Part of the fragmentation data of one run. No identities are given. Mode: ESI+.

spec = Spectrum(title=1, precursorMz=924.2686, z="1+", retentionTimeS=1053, productMz=[429.0875, 415.0378, 400.9775, 371.1017, 359.0283, 355.0697, 341.0173, 326.9657, 299.0614, 285.0093, 281.0508, 266.9985, 225.0432, 223.0632, 221.0842, 207.0320, 149.0447, 147.0649], rel_int=[10, 4, 2, 4, 23, 100, 53, 2, 13, 27, 36, 26, 9, 14, 7, 6, 11, 5])

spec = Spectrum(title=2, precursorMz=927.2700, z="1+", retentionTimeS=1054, productMz=[892.0371, 890.6672, 653.4192, 448.0882, 447.0234, 446.0955, 445.1441, 432.1277, 431.1085, 430.0153, 429.0239, 374.0717, 373.0905, 372.1120, 371.0779, 358.0658, 357.0819, 356.0547, 354.9959, 343.0923, 342.0435, 340.9442], rel_int=[100, 8, 4, 5, 7, 6, 6, 21, 30, 26, 22, 5, 6, 9, 9, 7, 15, 18, 12, 4, 4, 5])

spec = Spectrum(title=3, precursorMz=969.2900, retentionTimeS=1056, productMz=[952.9525, 951.7654, 939.9662, 935.3884, 932.9218, 910.4937, 908.7298, 898.6434, 884.5753, 883.6927, 872.5150, 853.5845, 851.5041, 825.4684, 821.4888, 813.4590, 811.8424, 809.3690, 806.8860, 795.0466, 742.8907, 452.4999], rel_int=[32, 41, 41, 36, 24, 100, 47, 37, 66, 20, 49, 72, 24, 32, 28, 30, 31, 34, 22, 23, 24, 21])

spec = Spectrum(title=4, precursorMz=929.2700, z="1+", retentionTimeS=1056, productMz=[894.0751, 892.3752, 740.6855, 506.1949, 448.0986, 447.1460, 434.0509, 433.0724, 432.0729, 431.0859, 430.1157, 429.1561, 374.1992, 373.0956, 372.0587, 371.1181, 359.0770, 358.0624, 357.0777, 356.0551, 355.0433, 343.0286], rel_int=[100, 4, 4, 4, 5, 6, 6, 12, 24, 25, 13, 8, 6, 7, 5, 4, 6, 11, 16, 9, 8, 5])

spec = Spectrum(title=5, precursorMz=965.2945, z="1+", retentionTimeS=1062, productMz=[948.6712, 947.7901, 930.8668, 929.7088, 926.2698, 920.5276, 915.7070, 913.4451, 907.6352, 906.5715, 905.0067, 879.4795, 849.7697, 844.5706, 829.5961, 803.6499, 791.6166, 736.6052, 727.4323, 652.1854, 613.2827, 520.9623], rel_int=[15, 100, 20, 79, 20, 18, 16, 18, 37, 24, 22, 43, 47, 16, 17, 30, 14, 21, 21, 16, 19, 21])

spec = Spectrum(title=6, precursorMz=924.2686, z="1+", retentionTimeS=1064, productMz=[906.1644, 855.7821, 830.2485, 794.2975, 480.4721, 466.5374, 432.7231, 429.0881, 359.0285, 355.0700, 341.0173, 299.0594, 285.0092, 281.0506, 266.9985, 236.0519, 223.0643, 221.0840, 178.0041, 174.8866, 149.0447, 122.0045], rel_int=[7, 6, 6, 6, 7, 6, 6, 10, 26, 100, 63, 17, 24, 38, 21, 6, 13, 11, 6, 6, 16, 6])

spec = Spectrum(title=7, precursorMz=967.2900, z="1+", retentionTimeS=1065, productMz=[950.0046, 948.8727, 935.6617, 934.3093, 931.2656, 909.0392, 907.7220, 882.5018, 881.8915, 879.4221, 864.2966, 851.6613, 842.7675, 825.6140, 791.6346, 767.6042, 765.6166, 625.2657, 613.2997, 545.0724, 523.1953, 314.7666], rel_int=[28, 32, 27, 45, 60, 100, 41, 23, 45, 20, 29, 20, 22, 43, 27, 38, 21, 24, 21, 24, 20, 20])

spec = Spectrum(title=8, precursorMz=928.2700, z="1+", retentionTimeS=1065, productMz=[910.6808, 893.2512, 892.5625, 891.2523, 870.6009, 869.6849, 868.7018, 843.1637, 790.7938, 505.2628, 433.1171, 432.1041, 431.1047, 430.1849, 429.1262, 374.1852, 359.1274, 357.1578, 356.0751, 355.0920, 341.9893, 283.1979], rel_int=[18, 100, 44, 9, 17, 7, 15, 8, 7, 6, 18, 10, 32, 16, 18, 9, 8, 25, 8, 10, 6, 11])

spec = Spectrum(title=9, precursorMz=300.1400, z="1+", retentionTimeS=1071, productMz=[283.2104, 282.2791, 278.7876, 272.1304, 269.8763, 265.1824, 259.1306, 255.1354, 254.2771, 243.1254, 242.1454, 241.0314, 240.1030, 232.1051, 228.0578, 226.2311, 215.0086, 212.0151, 208.0251, 198.9946, 157.2029], rel_int=[100, 43, 6, 13, 12, 11, 7, 5, 8, 7, 30, 4, 18, 8, 3, 5, 22, 10, 4, 3, 11])

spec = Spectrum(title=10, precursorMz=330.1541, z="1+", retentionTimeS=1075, productMz=[313.1389, 312.2835, 311.3023, 295.1823, 294.0402, 272.0903, 270.9355, 270.2160, 268.2782, 259.2511, 258.1131, 240.2010, 238.0328, 227.2639, 220.2464, 207.0949, 186.9854, 185.9890, 183.2068, 171.1338, 145.0938, 130.0753], rel_int=[35, 61, 30, 11, 11, 32, 30, 93, 89, 11, 28, 6, 11, 8, 6, 34, 13, 100, 6, 6, 12, 12])

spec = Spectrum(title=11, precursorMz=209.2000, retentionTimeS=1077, productMz=[191.0020, 182.2113, 167.0710, 153.1960, 151.1615, 148.9987, 139.0845], rel_int=[80, 27, 46, 8, 2, 100, 17])

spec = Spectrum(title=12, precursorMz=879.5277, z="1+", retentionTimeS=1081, productMz=[823.4642, 669.3315, 613.2690, 580.3873, 579.3813, 557.2070, 523.3184, 391.2245, 369.1827, 313.1201, 283.1093, 181.0262], rel_int=[2, 30, 52, 4, 100, 23, 3, 17, 23, 14, 3, 7])

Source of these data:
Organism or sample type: Homo sapiens
Mass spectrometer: LTQ Velos ETD
Study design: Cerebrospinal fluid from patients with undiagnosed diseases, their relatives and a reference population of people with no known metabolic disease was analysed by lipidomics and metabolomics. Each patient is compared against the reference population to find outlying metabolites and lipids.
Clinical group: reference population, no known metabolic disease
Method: LC-MS/MS lipidomics, positive mode
Material: cerebrospinal fluid
Title: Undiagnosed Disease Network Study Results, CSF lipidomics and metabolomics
